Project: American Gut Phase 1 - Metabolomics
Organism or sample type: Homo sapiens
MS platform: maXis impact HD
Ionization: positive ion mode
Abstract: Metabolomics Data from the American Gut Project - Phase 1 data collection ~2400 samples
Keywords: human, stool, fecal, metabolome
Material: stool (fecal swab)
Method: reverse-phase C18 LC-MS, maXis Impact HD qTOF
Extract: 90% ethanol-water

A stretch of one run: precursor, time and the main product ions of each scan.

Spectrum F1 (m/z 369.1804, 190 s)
**DOMINANT, above 70% of base peak** 369.183
**MINOR, 10-30%** 103.038
**TRACE, below 10%** 85.092, 89.058, 115.032, 117.089, 146.099, 147.040, 151.071, 166.088, 172.111, 175.094, 181.044, 225.091, 263.072, 277.101, 315.010, 366.676

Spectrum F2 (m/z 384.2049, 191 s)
**DOMINANT, above 70% of base peak** 384.205
**MINOR, 10-30%** 89.059, 166.089
**TRACE, below 10%** 107.068, 133.085, 144.074, 177.113, 188.103, 196.090, 210.115, 221.139, 232.129, 353.950, 360.189, 373.216, 373.712, 381.695, 382.198

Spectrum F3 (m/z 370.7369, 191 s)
**DOMINANT, above 70% of base peak** 133.084
**MAJOR, 30-70%** 89.058, 177.113
**MINOR, 10-30%** 80.055, 102.067, 124.081, 144.076, 155.098, 166.091, 188.103, 199.130, 221.141, 362.222, 369.179
**TRACE, below 10%** 87.043, 146.094, 168.106, 210.115

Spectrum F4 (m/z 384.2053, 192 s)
**DOMINANT, above 70% of base peak** 384.205
**MINOR, 10-30%** 89.059
**TRACE, below 10%** 107.072, 133.084, 144.076, 166.088, 177.111, 188.101, 210.117, 221.142, 276.151, 332.815, 351.816, 359.678, 373.716, 381.698, 382.200, 382.696

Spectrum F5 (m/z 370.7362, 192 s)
**DOMINANT, above 70% of base peak** 89.059, 133.085
**MAJOR, 30-70%** 177.111
**MINOR, 10-30%** 124.080, 144.077, 155.101, 166.091, 199.128
**TRACE, below 10%** 90.062, 102.065, 131.068, 168.115, 188.104, 221.138, 283.181, 309.189, 362.226, 369.182

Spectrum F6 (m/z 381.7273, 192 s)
**DOMINANT, above 70% of base peak** 89.058
**MAJOR, 30-70%** 133.084, 166.090, 177.110, 210.120, 373.215
**MINOR, 10-30%** 80.052, 144.074, 188.102, 207.054, 221.136, 232.129, 233.072, 241.133, 262.127, 359.680, 373.716, 375.203

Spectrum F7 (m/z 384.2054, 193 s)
**DOMINANT, above 70% of base peak** 384.205
**MAJOR, 30-70%** 89.057
**MINOR, 10-30%** 133.087, 177.114
**TRACE, below 10%** 87.040, 103.036, 155.100, 166.086, 183.044, 188.101, 209.103, 251.083, 252.913, 278.878, 317.196, 365.245, 374.200, 381.700

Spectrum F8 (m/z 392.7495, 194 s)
**DOMINANT, above 70% of base peak** 89.058, 133.086
**MAJOR, 30-70%** 177.113, 391.196
**MINOR, 10-30%** 144.077, 155.100, 166.090, 188.104, 199.125, 221.140
**TRACE, below 10%** 87.042, 103.036, 117.089, 124.080, 243.154, 265.161, 384.237, 384.735

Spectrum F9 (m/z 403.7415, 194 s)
**DOMINANT, above 70% of base peak** 89.058, 133.086, 395.229
**MAJOR, 30-70%** 166.090, 177.111, 188.103, 210.116, 232.128, 384.232
**MINOR, 10-30%** 124.079, 144.075, 189.048, 199.125, 221.139, 254.141, 276.155, 381.202, 395.731

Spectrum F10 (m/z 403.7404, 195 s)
**DOMINANT, above 70% of base peak** 89.059, 133.085, 166.090
**MAJOR, 30-70%** 177.110, 188.101, 395.229
**MINOR, 10-30%** 122.062, 144.078, 210.121, 227.103, 232.130, 381.700, 384.233, 384.740
**TRACE, below 10%** 240.114, 276.159, 283.183, 298.173

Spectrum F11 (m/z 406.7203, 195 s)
**DOMINANT, above 70% of base peak** 406.719
**MINOR, 10-30%** 166.087, 177.113
**TRACE, below 10%** 89.058, 103.079, 115.077, 133.086, 134.091, 142.091, 144.074, 210.117, 232.121, 317.187, 396.230, 397.244, 404.215, 404.717, 405.186

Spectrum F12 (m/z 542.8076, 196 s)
**DOMINANT, above 70% of base peak** 534.292
**MAJOR, 30-70%** 133.085, 534.794
**MINOR, 10-30%** 89.058, 129.056, 195.123, 199.087, 246.955, 251.085, 261.127, 282.117, 349.183, 506.956, 512.293, 523.306, 523.822, 535.297, 536.306

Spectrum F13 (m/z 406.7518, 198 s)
**DOMINANT, above 70% of base peak** 89.059, 133.086
**MAJOR, 30-70%** 177.112
**MINOR, 10-30%** 80.055, 124.080, 146.092, 155.098, 221.139
**TRACE, below 10%** 90.063, 91.078, 102.068, 103.041, 131.067, 134.087, 164.104, 168.106, 243.158, 327.193

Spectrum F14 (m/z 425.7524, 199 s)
**DOMINANT, above 70% of base peak** 89.059, 133.085
**MAJOR, 30-70%** 144.077, 166.091, 177.111, 188.102, 232.128, 417.240, 417.745
**MINOR, 10-30%** 175.093, 210.117, 221.137, 233.069, 276.161, 415.273
**TRACE, below 10%** 103.037, 377.018, 406.248

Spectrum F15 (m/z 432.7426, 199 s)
**DOMINANT, above 70% of base peak** 89.058, 133.085, 177.113, 210.119
**MAJOR, 30-70%** 87.043, 103.035, 134.089, 147.066, 151.068, 166.086, 173.075, 188.104, 191.097, 195.093, 217.108, 323.166, 374.018, 424.238

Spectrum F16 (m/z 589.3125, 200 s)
**DOMINANT, above 70% of base peak** 589.314
**MINOR, 10-30%** 89.058, 133.085, 578.322, 578.821, 586.302, 586.807, 587.319
**TRACE, below 10%** 134.087, 177.111, 217.105, 269.139, 305.151, 327.201, 331.173, 349.188, 393.226, 579.327

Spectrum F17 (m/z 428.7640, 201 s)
**DOMINANT, above 70% of base peak** 89.058, 133.085
**MAJOR, 30-70%** 155.099, 177.110
**MINOR, 10-30%** 102.068, 124.080, 146.094, 199.128, 221.138
**TRACE, below 10%** 80.052, 99.989, 111.072, 117.091, 134.087, 164.105, 222.140, 266.166, 283.178

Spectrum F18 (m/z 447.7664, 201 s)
**DOMINANT, above 70% of base peak** 133.084
**MAJOR, 30-70%** 89.058, 166.091, 177.111, 210.117, 439.255
**MINOR, 10-30%** 99.043, 107.072, 144.076, 155.101, 188.102, 232.123, 254.144, 276.152, 428.258, 437.252, 437.269, 439.752

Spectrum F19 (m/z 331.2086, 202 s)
**DOMINANT, above 70% of base peak** 331.207
**MINOR, 10-30%** 329.192
**TRACE, below 10%** 110.069, 140.072, 167.062, 168.007, 191.086, 198.089, 202.997, 210.966, 215.013, 229.013, 257.067, 268.970, 281.049, 313.204, 327.652, 328.752

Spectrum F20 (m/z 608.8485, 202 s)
**DOMINANT, above 70% of base peak** 89.058, 133.087, 600.339
**MAJOR, 30-70%** 600.838
**MINOR, 10-30%** 87.042, 177.116, 305.153, 331.176, 332.194, 391.235, 393.209, 439.253, 556.799, 589.835, 597.856, 601.341
**TRACE, below 10%** 261.127, 525.289

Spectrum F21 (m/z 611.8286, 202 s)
**DOMINANT, above 70% of base peak** 611.827
**MAJOR, 30-70%** 89.059, 600.336, 600.838, 608.317, 608.825
**MINOR, 10-30%** 133.087, 177.112, 195.124, 221.139, 601.340, 609.327
**TRACE, below 10%** 239.153, 251.081, 261.128, 327.201, 393.208, 459.255

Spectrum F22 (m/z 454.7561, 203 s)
**DOMINANT, above 70% of base peak** 89.059, 133.084, 144.078
**MAJOR, 30-70%** 103.037, 131.074, 140.071, 163.096, 166.090, 173.080, 302.084, 446.240
**MINOR, 10-30%** 102.065, 159.044, 201.047, 218.988, 235.130, 363.208, 368.820

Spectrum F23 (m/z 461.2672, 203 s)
**DOMINANT, above 70% of base peak** 89.059, 133.085
**MAJOR, 30-70%** 166.090, 177.112, 188.103, 210.116
**MINOR, 10-30%** 87.042, 144.077, 146.093, 155.102, 199.128, 221.137, 232.128, 243.153, 265.163
**TRACE, below 10%** 90.063, 459.287, 461.264

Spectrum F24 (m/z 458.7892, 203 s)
**DOMINANT, above 70% of base peak** 89.059, 133.086
**MAJOR, 30-70%** 177.112, 457.235
**MINOR, 10-30%** 87.043, 155.096, 166.087, 175.099, 188.104, 199.126, 221.139, 243.153
**TRACE, below 10%** 80.055, 144.077, 210.111, 232.132, 441.272, 450.769

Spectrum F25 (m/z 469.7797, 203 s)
**DOMINANT, above 70% of base peak** 89.059, 177.111, 461.265
**MAJOR, 30-70%** 133.086, 144.075, 188.103, 254.141
**MINOR, 10-30%** 166.090, 210.118, 221.136, 232.131, 439.766, 450.279, 450.775, 459.297
**TRACE, below 10%** 240.111, 276.163, 298.173

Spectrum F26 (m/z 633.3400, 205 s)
**DOMINANT, above 70% of base peak** 633.338
**MAJOR, 30-70%** 622.353, 630.334, 630.844
**MINOR, 10-30%** 89.057, 133.086, 177.113, 622.848, 631.352
**TRACE, below 10%** 137.064, 239.148, 261.124, 349.192, 393.209, 459.241, 481.265, 525.283, 623.362

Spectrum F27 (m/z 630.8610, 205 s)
**DOMINANT, above 70% of base peak** 89.059, 133.085, 622.348
**MAJOR, 30-70%** 393.209, 437.239, 619.872, 622.848
**MINOR, 10-30%** 155.068, 177.110, 207.051, 217.104, 349.181, 350.185, 459.254, 503.266, 611.383, 622.039, 623.356

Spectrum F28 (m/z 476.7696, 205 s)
**DOMINANT, above 70% of base peak** 89.059
**MAJOR, 30-70%** 103.036, 124.081, 133.083, 217.107
**MINOR, 10-30%** 104.047, 163.090, 167.092, 177.114, 237.127, 239.115, 265.167, 291.069, 305.168, 429.242, 468.775, 474.253, 476.765

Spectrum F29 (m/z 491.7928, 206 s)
**DOMINANT, above 70% of base peak** 89.058, 483.280
**MAJOR, 30-70%** 133.083, 177.112, 232.129, 254.145, 483.783
**MINOR, 10-30%** 87.043, 144.075, 166.089, 188.102, 210.118, 221.139, 276.155, 472.279, 480.799, 481.301, 489.316

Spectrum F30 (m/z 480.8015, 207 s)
**DOMINANT, above 70% of base peak** 133.085
**MAJOR, 30-70%** 89.059, 177.112, 221.138
**MINOR, 10-30%** 124.080, 166.088, 188.105, 210.118, 479.242
**TRACE, below 10%** 131.073, 144.079, 151.105, 164.106, 175.094, 199.128, 243.156, 265.165, 476.252

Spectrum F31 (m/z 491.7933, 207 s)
**DOMINANT, above 70% of base peak** 89.062, 133.085
**MAJOR, 30-70%** 177.110, 254.145, 483.283
**MINOR, 10-30%** 126.947, 134.085, 144.077, 146.099, 166.086, 188.102, 193.054, 221.137, 232.126, 243.149, 461.285, 471.164, 484.282

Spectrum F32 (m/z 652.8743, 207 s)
**DOMINANT, above 70% of base peak** 89.059, 133.085, 644.359
**MAJOR, 30-70%** 177.112, 644.859, 652.866
**MINOR, 10-30%** 243.122, 261.131, 283.178, 305.158, 331.172, 349.181, 437.239, 481.263, 525.283, 633.875, 641.882, 645.360

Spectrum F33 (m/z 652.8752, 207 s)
**DOMINANT, above 70% of base peak** 89.059, 133.086, 644.361
**MAJOR, 30-70%** 641.883, 644.864, 645.357
**MINOR, 10-30%** 117.088, 177.110, 199.095, 261.132, 285.126, 287.145, 331.184, 393.209, 437.229, 622.359, 633.369, 642.381

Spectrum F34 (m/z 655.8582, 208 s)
**DOMINANT, above 70% of base peak** 655.855
**MAJOR, 30-70%** 89.058, 133.086, 177.112, 644.358, 652.854
**MINOR, 10-30%** 217.103, 393.205, 644.864, 652.340, 653.368
**TRACE, below 10%** 111.042, 131.069, 134.084, 221.142, 277.095, 283.174, 481.258

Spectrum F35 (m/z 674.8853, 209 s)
**DOMINANT, above 70% of base peak** 666.369
**MAJOR, 30-70%** 89.060, 133.084, 666.874
**MINOR, 10-30%** 134.088, 177.111, 251.080, 284.172, 349.185, 393.206, 437.232, 525.283, 655.880, 663.896, 664.394, 664.903, 667.375, 672.914

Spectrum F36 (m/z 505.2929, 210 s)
**DOMINANT, above 70% of base peak** 89.059
**MAJOR, 30-70%** 117.091, 133.083, 177.112
**MINOR, 10-30%** 87.042, 131.073, 144.079, 166.090, 188.108, 199.121, 210.121, 221.136, 239.146, 244.161, 254.144, 283.174, 472.226, 502.764

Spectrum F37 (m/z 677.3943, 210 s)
**DOMINANT, above 70% of base peak** 89.059, 133.085
**MAJOR, 30-70%** 177.111, 666.379, 667.369, 674.354, 674.869, 675.381
**MINOR, 10-30%** 87.041, 283.172, 287.152, 316.188, 331.165, 419.232, 569.334, 622.043, 666.883, 675.887

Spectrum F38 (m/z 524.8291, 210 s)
**DOMINANT, above 70% of base peak** 89.059
**MAJOR, 30-70%** 133.086, 523.273
**MINOR, 10-30%** 166.091, 177.115, 188.104, 199.125, 221.140, 232.126, 243.158
**TRACE, below 10%** 87.041, 131.071, 144.077, 254.135, 265.159, 283.179, 503.590, 524.824

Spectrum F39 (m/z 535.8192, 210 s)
**DOMINANT, above 70% of base peak** 133.086, 527.305
**MAJOR, 30-70%** 89.059, 166.090, 210.117, 221.143, 527.815
**MINOR, 10-30%** 144.076, 177.112, 188.102, 232.129, 252.171, 254.141, 276.156, 524.828, 525.325, 528.305, 534.270

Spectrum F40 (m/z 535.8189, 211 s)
**DOMINANT, above 70% of base peak** 89.059, 133.085, 527.309
**MAJOR, 30-70%** 177.111, 188.101, 221.138, 524.828, 527.812, 535.815
**MINOR, 10-30%** 199.124, 210.115, 232.130, 243.155, 274.190, 276.157, 309.187, 525.332, 528.310

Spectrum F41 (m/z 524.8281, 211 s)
**DOMINANT, above 70% of base peak** 133.085
**MAJOR, 30-70%** 89.058, 177.110, 188.103, 210.117, 523.267
**MINOR, 10-30%** 87.042, 124.081, 131.067, 134.090, 166.091, 190.118, 221.138, 254.146, 265.165, 309.184, 516.327, 524.831

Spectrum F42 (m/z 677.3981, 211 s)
**DOMINANT, above 70% of base peak** 89.058, 133.087
**MAJOR, 30-70%** 87.042, 177.113, 283.171
**MINOR, 10-30%** 151.094, 243.126, 265.171, 305.159, 331.178, 375.199, 404.241, 509.291, 633.368, 666.372, 674.366, 674.891, 675.390

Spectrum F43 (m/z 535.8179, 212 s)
**DOMINANT, above 70% of base peak** 89.059, 133.086
**MAJOR, 30-70%** 177.110
**MINOR, 10-30%** 103.037, 131.068, 146.094, 155.099, 166.089, 168.110, 188.104, 199.130, 221.135, 524.844, 527.312
**TRACE, below 10%** 102.067, 124.082, 217.096, 525.326

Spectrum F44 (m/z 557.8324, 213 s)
**DOMINANT, above 70% of base peak** 89.058, 133.085, 549.321, 557.829
**MAJOR, 30-70%** 177.112, 188.104, 221.140, 254.143, 546.841, 547.341, 549.818, 556.276
**MINOR, 10-30%** 90.061, 144.076, 166.091, 199.123, 210.114, 555.353

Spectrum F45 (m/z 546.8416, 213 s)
**DOMINANT, above 70% of base peak** 89.059, 133.086
**MAJOR, 30-70%** 177.114
**MINOR, 10-30%** 144.075, 155.099, 166.089, 175.096, 188.105, 210.115, 221.141, 243.156, 545.284, 545.305
**TRACE, below 10%** 87.042, 134.092, 254.142, 494.303, 538.327

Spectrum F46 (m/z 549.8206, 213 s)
**DOMINANT, above 70% of base peak** 133.085
**MAJOR, 30-70%** 89.060, 177.112
**MINOR, 10-30%** 87.042, 144.077, 155.100, 166.089, 188.102, 199.125, 210.117, 221.139, 232.126, 254.141, 547.337
**TRACE, below 10%** 131.070, 134.092, 283.171, 320.172

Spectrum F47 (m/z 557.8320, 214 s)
**DOMINANT, above 70% of base peak** 89.059, 133.085
**MAJOR, 30-70%** 177.111, 188.099, 232.128, 547.342, 549.317, 549.820, 557.839
**MINOR, 10-30%** 89.045, 144.077, 147.068, 168.104, 199.125, 221.137, 397.251, 503.321, 541.144

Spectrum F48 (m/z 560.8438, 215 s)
**DOMINANT, above 70% of base peak** 133.086
**MAJOR, 30-70%** 89.058, 177.112, 221.136
**MINOR, 10-30%** 87.043, 155.099, 168.107, 188.100, 199.125, 265.166, 287.682
**TRACE, below 10%** 80.055, 90.063, 124.079, 131.067, 134.099, 237.074, 558.285

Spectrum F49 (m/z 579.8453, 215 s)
**DOMINANT, above 70% of base peak** 133.085, 571.336, 579.845
**MAJOR, 30-70%** 89.059, 210.118, 221.141, 571.832
**MINOR, 10-30%** 144.074, 166.091, 177.113, 188.104, 232.126, 243.148, 254.148, 568.855, 569.353, 577.371, 577.870

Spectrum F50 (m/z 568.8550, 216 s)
**DOMINANT, above 70% of base peak** 89.059, 133.086
**MAJOR, 30-70%** 177.111, 567.302
**MINOR, 10-30%** 124.087, 144.077, 146.095, 155.098, 178.114, 188.102, 199.121, 221.138, 230.157, 243.152, 254.146, 276.160, 298.176, 547.286

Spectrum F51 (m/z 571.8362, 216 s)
**DOMINANT, above 70% of base peak** 89.059, 133.085, 177.112
**MINOR, 10-30%** 134.088, 147.065, 155.100, 191.103, 199.118, 210.114, 221.137, 232.135, 254.143, 265.166, 311.164, 371.225, 413.029, 538.835, 568.801

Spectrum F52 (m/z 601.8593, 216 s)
**DOMINANT, above 70% of base peak** 601.860
**MAJOR, 30-70%** 133.086, 177.111, 593.847
**MINOR, 10-30%** 89.058, 210.116, 221.137, 232.131, 342.195, 590.879, 591.372, 593.349, 594.368, 599.381, 599.877
**TRACE, below 10%** 144.075, 188.103, 591.877

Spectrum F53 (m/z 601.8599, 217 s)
**DOMINANT, above 70% of base peak** 601.861
**MAJOR, 30-70%** 89.059, 133.085, 177.111, 593.338
**MINOR, 10-30%** 188.105, 210.127, 221.133, 254.144, 274.176, 532.719, 549.255, 583.339, 590.872, 591.361, 593.848, 599.380, 599.884

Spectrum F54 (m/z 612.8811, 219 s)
**DOMINANT, above 70% of base peak** 133.086
**MAJOR, 30-70%** 89.060, 177.112, 243.152, 611.324
**MINOR, 10-30%** 107.072, 131.067, 144.073, 164.104, 210.123, 221.137, 252.170, 254.140, 265.160, 309.186, 503.308, 569.313, 590.873

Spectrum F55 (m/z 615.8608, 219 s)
**DOMINANT, above 70% of base peak** 89.059, 177.110
**MAJOR, 30-70%** 166.090, 212.915, 221.138
**MINOR, 10-30%** 122.065, 133.085, 155.098, 210.116, 265.173, 276.174, 290.928, 295.689, 298.176, 413.970, 604.363, 612.886, 613.403

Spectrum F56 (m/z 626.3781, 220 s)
**DOMINANT, above 70% of base peak** 623.033
**MINOR, 10-30%** 89.060, 133.086, 177.112, 624.034
**TRACE, below 10%** 221.138, 243.158, 245.937, 248.915, 265.163, 332.955, 476.996, 477.989, 541.012, 559.024, 622.026, 623.873, 624.381

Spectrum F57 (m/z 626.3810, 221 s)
**DOMINANT, above 70% of base peak** 623.033
**MINOR, 10-30%** 89.059, 133.085, 624.037
**TRACE, below 10%** 177.110, 199.126, 221.137, 245.938, 246.921, 265.163, 269.936, 289.944, 541.012, 622.027, 624.876

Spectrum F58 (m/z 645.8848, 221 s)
**DOMINANT, above 70% of base peak** 89.058, 133.085, 645.887
**MAJOR, 30-70%** 643.407, 643.908
**MINOR, 10-30%** 87.044, 117.095, 218.089, 221.141, 243.151, 448.272, 635.402, 637.368, 637.399, 637.877, 638.885, 644.020
**TRACE, below 10%** 323.992

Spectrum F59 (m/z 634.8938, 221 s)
**DOMINANT, above 70% of base peak** 133.085
**MAJOR, 30-70%** 89.060, 177.110
**MINOR, 10-30%** 131.072, 134.087, 175.100, 188.104, 219.124, 232.129, 243.153, 265.165, 283.173, 428.340, 622.323, 626.902, 633.336, 634.898
**TRACE, below 10%** 122.064

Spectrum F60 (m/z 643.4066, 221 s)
**DOMINANT, above 70% of base peak** 133.086, 643.410
**MAJOR, 30-70%** 89.058, 635.401
**MINOR, 10-30%** 87.046, 111.070, 123.037, 144.075, 177.114, 213.947, 243.118, 471.795, 571.824, 623.292, 626.373, 634.891, 637.385, 637.885
